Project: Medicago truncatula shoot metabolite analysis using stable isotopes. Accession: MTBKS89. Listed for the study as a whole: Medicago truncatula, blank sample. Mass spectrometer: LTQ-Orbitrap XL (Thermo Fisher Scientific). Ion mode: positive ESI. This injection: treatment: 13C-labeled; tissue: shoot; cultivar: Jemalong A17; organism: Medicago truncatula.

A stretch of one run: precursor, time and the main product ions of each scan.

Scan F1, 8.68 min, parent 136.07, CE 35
mz_array <- c(89.00, 90.08, 118.97, 117.92, 108.04)
intensity_array <- c(100.00, 34.94, 13.70, 8.80, 3.08)

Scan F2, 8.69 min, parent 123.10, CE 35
mz_array <- c(76.00, 95.08, 105.08)
intensity_array <- c(100.00, 5.88, 2.26)

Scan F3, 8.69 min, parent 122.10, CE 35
mz_array <- c(75.03, 76.01, 104.03)
intensity_array <- c(100.00, 26.10, 5.98)

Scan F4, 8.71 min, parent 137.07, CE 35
mz_array <- c(90.01, 88.99, 119.00, 120.00, 90.98, 95.10, 81.13, 117.95, 117.08, 109.02, 108.02)
intensity_array <- c(100.00, 32.08, 11.75, 9.12, 5.49, 4.32, 3.83, 3.35, 2.66, 2.23, 2.07)

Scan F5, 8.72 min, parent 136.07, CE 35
mz_array <- c(88.98, 89.96, 119.03, 117.97, 108.12)
intensity_array <- c(100.00, 35.40, 13.28, 7.49, 2.92)

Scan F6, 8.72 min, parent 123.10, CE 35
mz_array <- c(76.01, 94.94, 80.98, 105.01)
intensity_array <- c(100.00, 5.42, 2.48, 2.21)

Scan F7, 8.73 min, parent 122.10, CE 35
mz_array <- c(75.05, 75.99, 104.00, 88.03)
intensity_array <- c(100.00, 23.13, 4.65, 2.26)

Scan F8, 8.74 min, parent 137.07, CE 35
mz_array <- c(90.02, 88.99, 119.00, 119.98, 90.99, 117.65, 81.07, 95.12, 109.12, 108.06)
intensity_array <- c(100.00, 29.37, 12.78, 8.15, 7.65, 5.60, 4.78, 3.78, 2.49, 2.07)

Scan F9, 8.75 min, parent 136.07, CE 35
mz_array <- c(88.98, 90.00, 119.03, 117.92, 108.06, 106.90)
intensity_array <- c(100.00, 34.23, 13.44, 9.92, 2.72, 2.12)

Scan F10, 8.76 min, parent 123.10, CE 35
mz_array <- c(76.03, 95.01, 81.13, 105.10)
intensity_array <- c(100.00, 5.93, 2.99, 2.49)

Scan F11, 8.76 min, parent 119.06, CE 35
mz_array <- c(102.00, 74.94, 90.01, 100.92, 72.01, 73.03, 90.98, 59.98, 107.41)
intensity_array <- c(100.00, 22.85, 21.50, 13.18, 11.94, 10.75, 4.59, 3.23, 2.52)

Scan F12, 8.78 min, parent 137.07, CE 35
mz_array <- c(90.01, 89.04, 118.99, 91.08, 119.99, 95.09, 81.09, 117.83, 109.12, 108.03, 116.88)
intensity_array <- c(100.00, 28.81, 12.22, 7.89, 7.52, 3.88, 3.80, 3.74, 2.88, 2.51, 2.09)

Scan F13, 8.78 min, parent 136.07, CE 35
mz_array <- c(88.97, 90.09, 119.04, 117.93, 108.07, 107.00)
intensity_array <- c(100.00, 35.64, 13.51, 8.92, 3.60, 2.43)

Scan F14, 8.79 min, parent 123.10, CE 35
mz_array <- c(75.98, 95.02, 105.09, 80.97)
intensity_array <- c(100.00, 5.75, 2.78, 2.49)

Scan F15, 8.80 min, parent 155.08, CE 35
mz_array <- c(138.04, 108.04, 137.13, 109.13, 111.04, 127.03, 114.02)
intensity_array <- c(100.00, 34.28, 21.14, 4.34, 3.08, 2.89, 2.01)

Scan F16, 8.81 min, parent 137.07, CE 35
mz_array <- c(90.03, 89.00, 118.93, 120.04, 91.01, 81.05, 94.97, 108.96, 117.93, 117.09, 107.99, 125.85)
intensity_array <- c(100.00, 28.64, 13.71, 9.08, 7.79, 4.77, 3.95, 3.62, 3.61, 2.74, 2.55, 2.41)

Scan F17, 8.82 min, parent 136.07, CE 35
mz_array <- c(88.98, 90.01, 119.00, 117.93, 108.01, 106.95)
intensity_array <- c(100.00, 36.96, 12.33, 11.93, 3.04, 2.59)

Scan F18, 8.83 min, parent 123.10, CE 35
mz_array <- c(75.97, 95.04, 80.93, 105.02)
intensity_array <- c(100.00, 6.68, 3.12, 2.73)

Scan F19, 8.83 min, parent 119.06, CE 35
mz_array <- c(102.00, 74.93, 90.01, 101.00, 71.98, 73.08, 60.05, 91.03, 76.07, 110.05)
intensity_array <- c(100.00, 24.57, 21.74, 16.47, 11.22, 9.16, 4.66, 4.37, 2.46, 2.14)

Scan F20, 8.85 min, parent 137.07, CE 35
mz_array <- c(89.99, 89.00, 119.01, 119.98, 91.04, 95.03, 80.99, 118.08, 109.12, 108.01)
intensity_array <- c(100.00, 29.32, 12.16, 8.78, 8.52, 4.00, 3.80, 3.39, 2.86, 2.55)

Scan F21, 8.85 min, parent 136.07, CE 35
mz_array <- c(89.01, 89.97, 119.01, 117.95, 108.07, 106.98)
intensity_array <- c(100.00, 33.52, 13.87, 10.01, 3.11, 2.01)

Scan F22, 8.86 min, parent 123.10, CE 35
mz_array <- c(75.99, 95.06, 81.00, 105.08, 102.15)
intensity_array <- c(100.00, 9.20, 4.58, 2.54, 2.18)

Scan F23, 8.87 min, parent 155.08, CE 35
mz_array <- c(138.04, 108.01, 137.10, 109.08, 127.15, 110.99)
intensity_array <- c(100.00, 31.62, 16.76, 3.68, 3.05, 2.17)

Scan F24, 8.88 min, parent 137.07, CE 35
mz_array <- c(90.02, 89.04, 118.93, 120.00, 91.06, 81.06, 117.85, 109.03, 95.05, 108.00)
intensity_array <- c(100.00, 29.81, 12.93, 7.80, 7.56, 4.36, 4.28, 3.11, 2.93, 2.90)

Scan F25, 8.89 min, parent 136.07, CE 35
mz_array <- c(88.98, 90.03, 119.10, 117.92, 108.08)
intensity_array <- c(100.00, 34.86, 12.49, 9.74, 2.80)

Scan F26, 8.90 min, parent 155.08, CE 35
mz_array <- c(138.03, 108.08, 137.02, 109.07, 127.09, 134.42)
intensity_array <- c(100.00, 31.88, 15.41, 3.49, 2.50, 2.19)

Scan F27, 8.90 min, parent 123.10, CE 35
mz_array <- c(75.96, 95.02, 81.03, 105.04)
intensity_array <- c(100.00, 9.96, 4.46, 3.66)

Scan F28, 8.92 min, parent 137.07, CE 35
mz_array <- c(89.99, 88.98, 118.97, 120.06, 91.00, 95.07, 81.01, 118.06, 109.12, 108.08)
intensity_array <- c(100.00, 32.30, 11.65, 8.23, 8.07, 4.23, 3.88, 3.86, 3.09, 2.66)

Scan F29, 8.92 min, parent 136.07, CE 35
mz_array <- c(88.96, 90.00, 119.13, 117.98, 106.93, 108.11)
intensity_array <- c(100.00, 35.38, 12.66, 8.95, 2.87, 2.69)

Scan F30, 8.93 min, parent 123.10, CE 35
mz_array <- c(76.00, 95.04, 81.01, 105.01)
intensity_array <- c(100.00, 8.31, 3.80, 3.78)
